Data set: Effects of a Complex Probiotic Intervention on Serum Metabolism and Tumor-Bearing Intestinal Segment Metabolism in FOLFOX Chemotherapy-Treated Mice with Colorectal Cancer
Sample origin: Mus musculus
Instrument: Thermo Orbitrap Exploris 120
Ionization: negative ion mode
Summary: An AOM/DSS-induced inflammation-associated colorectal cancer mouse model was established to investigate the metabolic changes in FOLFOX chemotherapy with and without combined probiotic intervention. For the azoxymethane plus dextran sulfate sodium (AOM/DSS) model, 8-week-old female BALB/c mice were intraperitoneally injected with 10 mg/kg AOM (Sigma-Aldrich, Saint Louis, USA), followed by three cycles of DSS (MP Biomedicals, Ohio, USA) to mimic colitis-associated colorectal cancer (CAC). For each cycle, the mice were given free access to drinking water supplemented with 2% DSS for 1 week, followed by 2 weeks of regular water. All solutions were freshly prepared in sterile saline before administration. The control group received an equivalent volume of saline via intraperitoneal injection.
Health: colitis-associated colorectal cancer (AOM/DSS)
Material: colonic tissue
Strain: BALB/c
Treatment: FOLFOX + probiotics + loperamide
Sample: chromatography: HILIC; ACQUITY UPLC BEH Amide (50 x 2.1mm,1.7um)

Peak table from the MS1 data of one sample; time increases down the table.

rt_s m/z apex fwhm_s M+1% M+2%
110 98.021 2.6e5 5 - -
110 92.837 2.6e5 3 - -
110 534.257 2.6e5 3 - -
110 453.163 2.4e5 3 - -
110 652.310 2.0e5 5 - -
110 487.235 2.0e5 5 - -
110 830.493 1.8e5 3 - -
110 177.990 1.7e5 15 - -
110 254.219 1.3e5 31 - -
110 227.066 1.2e5 7 - -
111 808.509 1.2e6 4 42 -
111 832.508 1.1e6 3 - -
111 614.330 1.1e6 3 30 -
111 688.297 8.6e5 3 - -
111 74.035 6.4e5 3 - -
111 612.313 6.4e5 3 - -
111 90.059 6.1e5 3 - -
111 1037.578 5.6e5 3 - -
111 608.391 5.4e5 3 - -
111 704.269 4.6e5 3 - -
111 537.232 3.6e5 3 - -
111 205.028 3.3e5 9 - -
111 628.308 3.3e5 4 - -
111 321.049 3.1e5 6 - -
111 820.510 2.9e5 2 - -
111 421.192 2.1e5 4 - -
111 263.076 1.9e5 4 - -
111 161.035 1.3e5 15 - -
111 166.061 1.3e5 32 - -
111 164.035 1.2e5 10 - -
111 806.495 1.3e6 3 45 -
111 1037.643 1.3e6 3 49 -
111 782.495 1.1e6 3 56 -
111 962.558 9.7e5 3 - -
111 233.029 8.1e5 29 - -
111 986.557 6.1e5 3 53 -
111 258.054 6.0e5 7 - -
111 610.296 5.1e5 3 - -
111 272.040 4.6e5 5 - -
111 293.037 4.5e5 3 - -
111 179.031 4.2e5 17 - -
111 111.947 3.5e5 48 - -
111 796.510 3.4e5 3 - -
111 250.057 3.4e5 3 - -
111 434.265 2.4e5 3 - -
111 112.003 1.6e5 32 - -
111 115.998 1.2e5 6 - -
112 414.125 8.4e5 4 - -
112 275.008 5.9e5 5 - -
112 624.385 5.7e5 3 - -
112 261.090 4.6e5 3 - -
112 251.977 4.5e5 4 - -
112 309.014 4.1e5 4 - -
112 756.389 3.8e5 3 - -
112 606.375 3.2e5 3 - -
112 853.591 3.1e5 3 45 -
112 849.403 2.8e5 3 - -
112 607.373 2.5e5 3 - -
112 236.041 2.3e5 3 - -
112 779.587 2.2e5 3 - -
112 119.034 2.2e5 14 - -
112 1035.626 2.2e5 5 - -
112 401.026 2.1e5 3 - -
112 385.048 2.1e5 3 - -
112 126.030 2.0e5 3 - -
112 477.280 1.9e5 3 - -
113 784.509 7.4e5 3 34 -
113 556.319 6.8e5 5 - -
113 621.386 6.1e5 3 - -
113 171.040 4.7e5 6 - -
113 508.339 4.7e5 3 - -
113 664.377 4.1e5 3 - -
113 680.352 3.7e5 3 - -
113 452.276 3.2e5 3 - -
113 985.546 3.2e5 3 - -
113 831.498 2.6e5 3 - -
113 158.082 2.2e5 3 - -
113 188.981 2.0e5 3 - -
113 215.018 1.7e5 4 - -
113 130.014 1.1e6 27 - -
113 853.430 9.9e5 3 - -
113 568.359 7.3e5 3 34 -
113 521.259 6.4e5 6 - -
113 760.510 3.8e5 4 50 -
113 758.495 3.6e5 4 - -
113 72.993 2.7e5 24 - -
113 403.247 2.2e5 3 - -
114 457.061 1.1e6 3 - -
114 788.419 9.3e5 3 - -
114 612.386 8.1e5 3 32 -
114 506.323 6.8e5 3 28 -
114 405.203 3.8e5 3 - -
114 851.414 3.5e5 3 - -
114 512.266 2.3e5 5 - -
114 704.361 2.0e5 5 - -
114 270.108 1.1e5 9 - -
115 578.344 9.4e5 3 38 -
115 235.108 8.4e5 4 - -
115 365.049 8.1e5 11 - -
115 637.306 6.1e5 3 - -
115 366.104 4.7e5 4 - -
115 914.435 4.6e5 3 - -
115 610.370 4.3e5 3 - -
115 223.038 3.2e5 3 - -
115 593.354 2.9e5 3 - -
115 782.362 2.4e5 3 - -
115 709.167 1.8e5 5 - -
115 847.380 1.7e5 3 - -
115 307.263 1.2e5 32 - -
115 573.104 1.4e6 5 27 -
115 290.059 1.0e6 8 - -
115 825.213 1.0e6 4 57 15
115 352.123 9.1e5 5 - -
115 530.300 8.7e5 4 30 43
115 281.050 8.5e5 6 - -
115 798.379 7.7e5 3 - -
115 1071.312 7.0e5 3 61 -
115 129.019 6.6e5 13 - -
115 841.187 6.1e5 4 42 -
115 280.066 5.7e5 6 - -
115 504.307 5.7e5 3 - -
115 1093.478 5.6e5 3 - -
115 587.365 3.6e5 3 - -
115 1052.465 3.5e5 3 - -
115 293.149 2.8e5 5 - -
115 352.088 2.6e5 5 - -
115 84.712 2.6e5 3 - -
115 800.378 2.4e5 3 - -
115 874.417 2.1e5 3 - -
115 530.171 1.9e5 5 - -
115 371.114 1.7e5 4 - -
115 392.032 1.4e5 11 - -
115 498.351 1.3e5 3 - -
116 212.082 1.1e6 7 - -
116 630.324 6.9e5 3 37 -
116 263.039 5.8e5 7 - -
116 566.380 5.3e5 3 - -
116 647.162 4.0e5 3 - -
116 552.327 3.2e5 3 - -
116 672.332 2.9e5 3 - -
116 839.208 2.5e5 4 - -
117 1014.451 1.3e6 3 - -
117 179.055 7.8e5 4 - -
117 453.164 7.5e5 3 - -
117 390.168 6.2e5 3 - -
117 596.390 5.9e5 3 - -
117 565.285 5.7e5 3 - -
117 291.055 4.9e5 4 - -
117 563.269 4.8e5 3 - -
117 770.369 4.6e5 3 70 -
117 307.033 4.2e5 3 - -
117 592.320 3.9e5 3 - -
117 469.104 3.8e5 5 46 -
117 507.221 3.4e5 3 - -
117 581.260 3.3e5 3 - -
117 543.302 3.1e5 5 - -
117 663.130 3.0e5 3 - -
117 221.011 3.0e5 4 - -
117 590.305 2.9e5 3 - -
117 593.110 2.8e5 7 - -
117 1038.449 2.6e5 3 - -
117 115.021 2.5e5 5 - -
117 888.209 2.5e5 5 - -
117 768.353 2.4e5 3 - -
117 204.047 2.2e5 5 - -
117 904.183 1.9e5 5 - -
117 367.098 1.8e5 10 - -
117 188.056 1.7e5 7 - -
117 297.242 1.5e5 111 - -
117 353.054 1.4e6 8 20 -
117 217.011 1.3e6 5 - -
117 215.139 1.1e6 3 - -
117 466.292 8.0e5 3 - -
117 620.130 7.3e5 7 20 -
117 189.055 6.5e5 5 - -
117 636.103 6.2e5 7 29 -
117 282.082 3.1e5 5 - -
117 346.062 2.9e5 3 - -
117 579.244 2.7e5 3 - -
117 487.235 2.7e5 5 - -
117 507.073 2.2e5 3 - -
117 169.040 2.0e5 7 - -
117 439.094 1.9e5 7 - -
117 658.085 1.8e5 8 - -
117 289.036 1.7e5 4 - -
117 642.112 1.7e5 7 - -
117 246.069 1.4e5 7 - -
117 146.982 1.3e5 6 - -
117 279.012 1.2e5 7 - -
118 171.027 1.4e6 8 - -
118 261.046 6.4e5 5 - -
118 145.050 6.4e5 4 - -
118 277.023 5.4e5 6 - -
118 293.113 4.5e5 3 - -
118 604.309 3.9e5 3 - -
118 543.339 3.3e5 3 - -
118 241.092 3.1e5 3 - -
118 438.125 2.8e5 3 - -
118 210.037 2.7e5 9 - -
118 254.032 1.9e5 7 - -
118 144.066 1.8e5 3 - -
118 228.009 1.2e5 13 - -
119 368.023 1.3e6 11 11 8
119 466.329 1.2e6 3 31 -
119 540.365 1.0e6 3 - -
119 537.253 8.5e5 3 - -
119 553.227 5.9e5 3 - -
119 249.078 5.6e5 3 - -
119 174.001 4.2e5 7 - -
119 325.031 4.1e5 12 - -
119 732.393 3.4e5 3 - -
119 347.080 3.0e5 3 - -
119 275.057 2.8e5 7 - -
119 742.338 2.4e5 3 - -
119 211.082 2.2e5 3 - -
119 450.261 6.4e5 3 - -
119 247.012 6.2e5 11 - -
119 377.195 6.0e5 3 - -
119 187.001 4.7e5 9 - -
119 231.035 3.2e5 10 - -
119 341.004 3.0e5 9 - -
119 313.118 1.5e5 5 - -
120 171.014 3.3e5 11 - -
120 450.026 2.2e5 7 - -
120 289.054 2.0e5 11 - -
120 249.987 1.9e5 7 - -
120 327.028 1.6e5 9 - -
120 721.080 1.5e5 5 - -
120 251.976 1.5e5 5 - -
120 447.052 1.4e5 8 - -
120 350.078 1.3e5 7 - -
121 453.001 2.5e5 9 - -
121 437.027 1.7e5 7 - -
121 283.081 2.4e5 2 - -
121 98.020 1.8e5 7 - -
121 425.982 1.6e5 9 - -
121 259.129 1.5e5 3 - -
122 111.019 9.8e5 5 - -
122 240.098 3.0e5 18 - -
122 196.047 2.5e5 4 - -
122 434.053 1.4e5 9 - -
122 431.078 1.3e5 7 - -
123 239.986 3.6e5 3 - -
123 180.027 1.7e5 6 - -
123 202.025 1.7e5 8 - -
123 148.040 1.1e5 13 - -
123 109.040 7.4e5 9 - -
123 256.093 1.2e5 4 - -
123 158.988 1.2e5 7 - -
124 284.061 4.8e5 8 11 -
124 237.007 1.5e5 28 - -
125 151.061 1.3e6 5 6 -
125 200.060 6.7e5 3 - -
125 287.056 3.6e5 3 - -
125 98.020 1.8e5 8 - -
125 147.066 1.3e5 3 - -
125 114.936 1.1e5 30 - -
125 269.053 6.0e5 4 - -
125 233.077 4.4e5 4 - -
125 286.176 3.9e5 3 - -
125 607.347 3.3e5 3 - -
125 271.050 2.0e5 4 - -
125 491.263 1.6e5 3 - -
125 387.031 1.6e5 4 - -
125 143.046 1.4e5 4 - -
125 121.944 1.4e5 20 - -
125 135.920 1.2e5 22 - -
126 467.300 5.3e5 5 34 -
126 241.118 1.5e5 3 - -
126 197.066 1.2e5 3 - -
127 369.227 1.3e6 4 24 -
127 453.284 7.9e5 3 25 -
127 470.274 4.9e5 4 22 -
127 354.039 4.3e5 4 - -
127 492.256 3.4e5 4 30 -
127 508.230 2.6e5 4 34 -
127 489.282 1.7e5 4 - -
127 443.255 1.6e5 4 - -
127 279.134 1.6e5 3 - -
127 505.256 1.3e5 3 - -
127 335.059 1.2e5 6 - -
127 291.043 8.4e5 4 14 -
127 265.118 6.2e5 3 - -
127 213.066 3.3e5 4 - -
127 204.012 2.8e5 4 - -
127 235.039 1.5e5 3 - -
128 247.042 3.8e5 4 - -
128 184.047 1.9e5 4 - -
129 119.946 3.9e5 28 - -
129 206.974 3.2e5 28 - -
129 191.082 2.8e5 3 - -
129 339.012 2.3e5 3 - -
129 183.001 1.3e5 13 - -
129 162.939 6.1e5 36 - -
129 225.926 3.0e5 22 - -
129 188.971 2.7e5 7 - -
129 352.077 2.3e5 3 - -
129 205.961 1.4e5 7 - -
130 343.128 1.8e5 3 - -
130 172.993 1.7e5 7 - -
130 129.975 1.2e5 6 - -
130 286.101 1.1e5 3 - -
131 129.030 1.4e6 3 - -
131 201.124 9.0e5 3 - -
131 231.134 7.2e5 3 - -
131 86.024 6.8e5 4 - -
131 235.108 2.3e5 4 - -
131 214.007 1.8e5 3 - -
131 363.151 1.4e5 3 - -
131 316.111 1.3e5 3 - -
131 187.108 1.2e5 3 - -
131 300.155 1.2e5 3 - -
132 305.073 1.4e6 3 - -
132 288.083 1.1e6 3 - -
132 306.070 6.1e5 3 - -
132 157.025 5.6e5 10 - -
132 202.987 5.6e5 9 - -
132 306.057 5.1e5 3 - -
132 187.009 4.3e5 9 - -
132 303.093 3.6e5 4 - -
132 464.177 3.5e5 2 - -
132 336.080 3.4e5 3 - -
132 548.158 3.1e5 3 - -
132 328.039 3.1e5 4 - -
132 322.044 2.9e5 3 - -
132 142.975 2.6e5 12 - -
132 113.035 2.6e5 10 - -
132 510.157 1.8e5 3 - -
132 336.061 1.7e5 5 - -
132 342.058 1.7e5 3 - -
132 573.153 1.5e5 4 - -
132 319.069 1.5e5 3 - -
132 273.065 1.4e5 5 - -
132 153.030 1.3e5 4 - -
132 302.098 1.1e6 4 - -
132 127.001 7.7e5 15 - -
132 278.054 6.3e5 3 - -
132 545.183 2.4e5 3 - -
132 324.080 2.4e5 4 - -
132 280.051 2.2e5 3 - -
132 422.057 2.2e5 5 - -
132 521.139 1.5e5 3 - -
132 340.054 1.5e5 5 - -
132 341.109 1.3e5 4 - -
132 406.084 1.2e5 4 - -
133 393.161 1.9e5 4 - -
133 330.166 1.4e5 5 - -
134 261.123 1.2e5 5 - -
134 144.030 9.1e5 5 7 -
134 126.019 7.3e5 8 6 -
134 229.007 3.9e5 5 - -
134 255.046 2.5e5 58 - -
135 230.996 3.8e5 3 - -
136 116.972 1.2e5 30 - -
137 101.980 1.8e5 31 - -
137 172.097 1.5e5 3 - -
137 394.160 1.4e5 3 - -
138 143.991 5.4e5 28 - -
138 222.951 4.0e5 26 - -
138 249.090 2.3e5 4 - -
138 260.077 5.2e5 7 13 -
138 159.965 1.5e5 19 - -
138 256.012 1.2e5 26 - -
139 568.266 2.2e5 3 - -
139 100.040 1.5e5 7 - -
139 258.028 1.2e5 4 - -
140 220.082 7.1e5 7 10 -
140 251.103 5.7e5 3 - -
140 231.134 4.7e5 3 - -
140 280.103 3.9e5 5 - -
140 544.266 2.6e5 3 35 -
140 272.062 2.1e5 4 - -
140 119.034 7.4e5 7 - -
140 351.139 5.7e5 3 - -
140 215.027 4.3e5 3 - -
140 242.051 3.4e5 9 - -
140 212.053 3.1e5 3 - -
140 288.039 2.5e5 4 - -
140 319.113 1.6e5 6 - -
140 231.002 1.5e5 3 - -
140 228.027 1.5e5 4 - -
140 101.060 1.5e5 4 - -
140 98.021 1.5e5 3 - -
140 291.014 1.4e5 3 - -
140 227.139 1.4e5 6 - -
140 275.035 1.3e5 4 - -
140 370.040 1.2e5 3 - -
141 522.282 3.2e5 3 23 -
141 704.264 1.2e5 2 - -
142 222.097 9.8e5 4 9 -
142 236.078 8.0e5 4 - -
142 258.074 3.6e5 3 - -
142 299.073 2.2e5 5 - -
142 192.052 1.5e5 4 - -
142 520.266 1.4e5 3 - -
142 321.056 1.3e5 3 - -
143 251.078 3.9e5 5 12 -
143 225.054 2.9e5 6 - -
143 206.027 1.2e5 13 - -
144 595.287 5.6e5 3 - -
